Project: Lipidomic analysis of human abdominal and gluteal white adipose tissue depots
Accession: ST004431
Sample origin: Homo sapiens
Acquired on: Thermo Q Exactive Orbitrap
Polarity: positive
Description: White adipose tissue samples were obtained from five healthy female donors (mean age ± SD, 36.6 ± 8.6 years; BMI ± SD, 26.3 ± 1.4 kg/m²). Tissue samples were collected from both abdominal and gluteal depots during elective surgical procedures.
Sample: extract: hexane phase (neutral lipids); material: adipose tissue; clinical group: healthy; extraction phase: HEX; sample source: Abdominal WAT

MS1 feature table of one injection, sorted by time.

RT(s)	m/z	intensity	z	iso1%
111	317.1154	7.2e5	-	-
111	418.8805	9.0e4	-	-
111	337.2740	4.2e4	-	-
111	603.5345	3.3e4	-	-
113	444.3095	4.8e5	-	-
113	421.2333	4.1e5	-	-
113	273.1853	1.1e5	-	-
113	754.6192	3.8e4	-	-
116	444.3322	7.5e4	-	-
116	532.3853	5.2e4	-	-
116	624.9444	4.3e4	-	-
116	257.1750	3.8e4	-	-
116	424.8370	2.9e4	-	-
119	488.3591	7.9e4	-	-
119	732.5477	6.8e4	-	-
119	386.2902	6.3e4	-	-
121	688.5221	1.1e5	-	-
121	400.3061	6.5e4	-	-
121	356.2789	5.4e4	-	-
121	460.3645	4.7e4	-	-
124	376.3064	2.9e5	-	-
124	644.4952	1.9e5	1	31
124	291.1956	8.3e4	-	-
124	608.3863	6.6e4	-	-
127	728.5169	7.1e5	-	-
127	641.4675	4.3e5	1	26
127	685.4937	3.7e5	-	-
127	600.4688	2.8e5	1	36
127	461.8298	1.3e5	-	-
127	722.5060	8.7e4	-	-
127	510.3910	7.9e4	-	-
127	727.6279	4.1e4	-	-
127	271.1904	3.7e4	-	-
127	399.3586	3.5e4	-	-
127	818.5756	3.2e4	-	-
129	678.4795	2.1e5	1	43
129	730.5230	8.2e4	-	-
129	389.1124	6.7e4	-	-
129	466.3641	5.7e4	-	-
129	411.0944	5.3e4	-	-
